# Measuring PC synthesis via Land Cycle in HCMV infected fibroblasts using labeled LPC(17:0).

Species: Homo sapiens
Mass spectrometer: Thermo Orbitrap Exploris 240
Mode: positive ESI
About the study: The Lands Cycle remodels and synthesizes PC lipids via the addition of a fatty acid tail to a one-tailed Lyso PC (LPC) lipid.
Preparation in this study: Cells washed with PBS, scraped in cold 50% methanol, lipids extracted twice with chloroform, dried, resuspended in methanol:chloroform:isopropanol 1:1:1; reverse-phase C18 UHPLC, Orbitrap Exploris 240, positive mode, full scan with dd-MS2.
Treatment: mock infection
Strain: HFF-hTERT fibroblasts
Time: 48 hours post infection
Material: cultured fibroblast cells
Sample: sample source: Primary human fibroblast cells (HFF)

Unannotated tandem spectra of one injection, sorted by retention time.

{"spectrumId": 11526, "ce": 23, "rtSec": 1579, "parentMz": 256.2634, "mz": [228.970, 256.263], "intensity": [1, 100]}

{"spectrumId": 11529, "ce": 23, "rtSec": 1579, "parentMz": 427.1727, "mz": [88.978, 228.962, 295.935, 299.729, 338.287, 415.446, 427.172], "intensity": [13, 20, 11, 10, 10, 10, 100]}

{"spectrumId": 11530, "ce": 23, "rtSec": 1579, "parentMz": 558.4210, "mz": [69.053, 114.016, 195.978, 399.412, 439.247], "intensity": [92, 91, 98, 100, 96]}

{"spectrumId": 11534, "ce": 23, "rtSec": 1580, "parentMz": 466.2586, "mz": [142.876, 164.944, 172.923, 228.970, 432.154], "intensity": [94, 76, 81, 100, 90]}

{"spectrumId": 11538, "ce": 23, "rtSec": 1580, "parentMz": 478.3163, "mz": [202.089, 228.964, 265.044, 278.947, 337.036, 399.221], "intensity": [94, 100, 52, 59, 56, 52]}

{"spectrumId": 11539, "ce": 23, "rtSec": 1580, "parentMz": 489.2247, "mz": [73.047, 75.036, 96.869, 166.009, 202.089, 228.967, 489.225], "intensity": [3, 3, 3, 3, 6, 8, 100]}

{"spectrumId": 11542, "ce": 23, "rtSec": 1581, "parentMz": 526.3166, "mz": [60.997, 66.582, 68.792, 70.145, 85.415, 89.327, 94.326, 94.417, 101.492, 133.244, 134.013, 142.978, 193.687, 310.608, 452.598], "intensity": [100, 89, 90, 97, 81, 89, 91, 86, 78, 85, 99, 91, 92, 82, 87]}

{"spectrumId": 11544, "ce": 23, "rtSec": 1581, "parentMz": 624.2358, "mz": [119.057, 167.024, 228.960, 322.393, 366.916, 571.594], "intensity": [68, 74, 80, 74, 100, 72]}

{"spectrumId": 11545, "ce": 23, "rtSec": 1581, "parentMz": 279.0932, "mz": [71.057, 220.870, 222.045, 228.969, 271.152, 279.093], "intensity": [4, 5, 5, 7, 5, 100]}

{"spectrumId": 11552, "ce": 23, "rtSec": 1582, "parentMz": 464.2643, "mz": [55.054, 65.917, 67.046, 95.901, 140.065, 194.094, 228.960, 304.343, 417.846], "intensity": [76, 74, 88, 86, 92, 79, 100, 93, 96]}

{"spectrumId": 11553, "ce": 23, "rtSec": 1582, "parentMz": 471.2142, "mz": [86.999, 198.911, 202.066, 219.809, 228.963, 320.728, 471.214], "intensity": [6, 6, 13, 7, 19, 7, 100]}

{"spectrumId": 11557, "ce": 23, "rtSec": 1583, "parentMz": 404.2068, "mz": [55.909, 103.095, 134.179, 203.071, 209.186, 228.963, 313.341], "intensity": [69, 77, 96, 76, 77, 100, 79]}

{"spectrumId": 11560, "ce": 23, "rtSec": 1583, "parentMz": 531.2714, "mz": [167.010, 191.093, 221.999, 228.962, 244.755, 357.328, 531.272], "intensity": [8, 9, 8, 9, 8, 8, 100]}

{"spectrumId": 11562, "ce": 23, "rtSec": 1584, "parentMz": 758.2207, "mz": [96.039, 119.119, 149.045, 167.055, 202.089, 221.085, 225.043, 239.095, 281.051, 295.104, 299.062, 300.061, 341.018, 355.070, 359.028, 415.036, 429.089, 489.056, 503.108, 758.222], "intensity": [5, 5, 14, 7, 10, 19, 10, 23, 42, 6, 100, 6, 13, 42, 52, 41, 62, 5, 59, 6]}

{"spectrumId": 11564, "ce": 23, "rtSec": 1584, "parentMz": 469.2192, "mz": [82.882, 90.117, 123.089, 228.966, 300.833, 433.750, 469.220], "intensity": [10, 10, 10, 21, 10, 10, 100]}

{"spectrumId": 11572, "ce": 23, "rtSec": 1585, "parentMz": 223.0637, "mz": [81.118, 85.098, 125.037, 195.050, 223.063], "intensity": [10, 10, 12, 11, 100]}

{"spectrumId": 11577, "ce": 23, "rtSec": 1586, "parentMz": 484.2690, "mz": [51.870, 55.129, 56.856, 79.364, 80.048, 81.252, 84.580, 114.577, 201.425, 228.965, 271.416, 484.274], "intensity": [10, 9, 9, 9, 9, 8, 9, 12, 10, 16, 10, 100]}

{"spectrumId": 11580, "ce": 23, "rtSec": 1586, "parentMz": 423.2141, "mz": [69.949, 97.859, 97.864, 145.898, 202.078, 228.970, 232.733, 368.725, 415.160, 423.214], "intensity": [2, 2, 2, 2, 15, 7, 2, 2, 2, 100]}

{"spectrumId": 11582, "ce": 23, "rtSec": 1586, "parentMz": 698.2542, "mz": [76.017, 80.948, 103.946, 110.949, 173.053, 228.963, 267.772, 279.847, 294.782, 301.880, 346.063, 444.759, 666.042], "intensity": [66, 60, 71, 64, 71, 100, 76, 65, 64, 63, 69, 65, 70]}

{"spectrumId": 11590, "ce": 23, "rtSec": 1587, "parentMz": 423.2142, "mz": [58.012, 94.861, 114.917, 126.935, 202.078, 203.081, 228.965, 351.850, 381.730], "intensity": [13, 15, 13, 15, 100, 15, 20, 16, 15]}

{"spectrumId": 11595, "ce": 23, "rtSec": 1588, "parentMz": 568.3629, "mz": [71.887, 203.233, 228.965, 247.127, 415.294, 510.924, 542.032], "intensity": [49, 50, 100, 43, 40, 48, 48]}

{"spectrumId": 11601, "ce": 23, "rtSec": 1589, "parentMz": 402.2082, "mz": [63.904, 102.128, 185.003, 247.999, 283.264, 367.826, 398.857], "intensity": [71, 67, 69, 82, 100, 71, 79]}

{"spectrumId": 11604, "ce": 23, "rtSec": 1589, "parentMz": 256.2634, "mz": [256.263], "intensity": [100]}

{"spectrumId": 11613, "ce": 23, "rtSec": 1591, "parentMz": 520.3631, "mz": [169.957, 228.958, 228.971, 241.880, 383.786, 388.008, 474.739], "intensity": [51, 91, 100, 52, 48, 47, 52]}

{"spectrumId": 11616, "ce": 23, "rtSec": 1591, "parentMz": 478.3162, "mz": [148.102, 161.060, 202.089, 228.968, 265.070, 309.268, 340.174], "intensity": [42, 42, 77, 100, 42, 40, 42]}

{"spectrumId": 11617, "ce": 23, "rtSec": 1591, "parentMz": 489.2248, "mz": [101.947, 228.970, 293.794, 418.999, 448.067, 489.225], "intensity": [1, 3, 1, 2, 1, 100]}

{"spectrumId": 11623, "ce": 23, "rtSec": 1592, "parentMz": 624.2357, "mz": [98.102, 156.065, 166.954, 228.965, 245.803, 554.400], "intensity": [45, 44, 42, 100, 46, 49]}

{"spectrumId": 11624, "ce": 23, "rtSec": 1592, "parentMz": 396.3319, "mz": [53.999, 92.956, 113.888, 148.910, 169.148, 228.966], "intensity": [50, 56, 57, 58, 61, 100]}

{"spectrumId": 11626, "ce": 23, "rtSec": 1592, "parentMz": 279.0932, "mz": [50.071, 95.913, 161.810, 256.263, 279.093], "intensity": [4, 4, 5, 4, 100]}

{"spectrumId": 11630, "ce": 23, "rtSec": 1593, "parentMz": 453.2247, "mz": [59.074, 77.054, 82.033, 101.994, 122.897, 202.066, 228.962, 242.066, 384.468, 453.225], "intensity": [5, 4, 5, 4, 5, 8, 29, 5, 5, 100]}

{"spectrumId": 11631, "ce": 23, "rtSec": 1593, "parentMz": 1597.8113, "mz": [151.586, 158.638, 163.018, 228.958, 228.970, 232.464, 245.761, 250.197, 1180.139], "intensity": [96, 100, 79, 90, 92, 80, 86, 88, 97]}

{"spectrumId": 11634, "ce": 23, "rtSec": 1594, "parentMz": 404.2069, "mz": [53.907, 89.078, 93.996, 156.910, 202.066, 228.966], "intensity": [61, 52, 63, 56, 100, 83]}

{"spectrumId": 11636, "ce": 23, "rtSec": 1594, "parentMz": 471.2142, "mz": [74.017, 119.838, 181.176, 200.047, 307.267, 381.190, 437.290, 471.214], "intensity": [3, 3, 3, 3, 3, 3, 4, 100]}

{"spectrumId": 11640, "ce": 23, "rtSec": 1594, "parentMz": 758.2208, "mz": [117.150, 120.941, 149.045, 163.826, 167.056, 184.073, 202.089, 221.085, 225.042, 228.969, 239.095, 281.051, 295.103, 299.061, 299.081, 341.019, 355.069, 359.028, 387.009, 415.037, 429.089, 482.769, 503.107, 661.531, 675.424, 758.222], "intensity": [5, 5, 11, 4, 7, 6, 9, 20, 9, 8, 19, 40, 10, 100, 7, 11, 38, 39, 5, 42, 60, 4, 57, 6, 5, 5]}

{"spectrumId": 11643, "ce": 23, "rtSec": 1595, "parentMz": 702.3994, "mz": [88.007, 88.978, 89.060, 133.086, 135.944, 160.828, 177.112, 191.848, 202.089, 228.961, 228.973, 503.306, 624.674], "intensity": [37, 44, 63, 100, 45, 40, 47, 35, 65, 61, 64, 65, 55]}

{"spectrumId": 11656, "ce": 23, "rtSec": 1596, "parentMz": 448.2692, "mz": [228.961, 331.741, 363.011, 418.096], "intensity": [82, 100, 86, 84]}

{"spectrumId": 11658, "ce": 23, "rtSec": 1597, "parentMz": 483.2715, "mz": [75.106, 77.057, 88.978, 134.118, 228.966, 338.821, 483.272], "intensity": [1, 1, 1, 1, 4, 1, 100]}

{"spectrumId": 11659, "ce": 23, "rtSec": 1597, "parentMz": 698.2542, "mz": [125.831, 141.970, 202.066, 216.100, 228.962, 313.067, 369.122, 462.923], "intensity": [39, 42, 69, 42, 100, 40, 51, 37]}

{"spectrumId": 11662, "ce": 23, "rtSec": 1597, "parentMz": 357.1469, "mz": [105.127, 157.895, 287.007, 357.147], "intensity": [7, 7, 22, 100]}

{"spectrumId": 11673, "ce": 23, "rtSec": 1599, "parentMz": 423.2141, "mz": [89.030, 133.086, 202.066, 228.964, 293.338, 337.358, 423.214], "intensity": [1, 2, 2, 3, 1, 2, 100]}
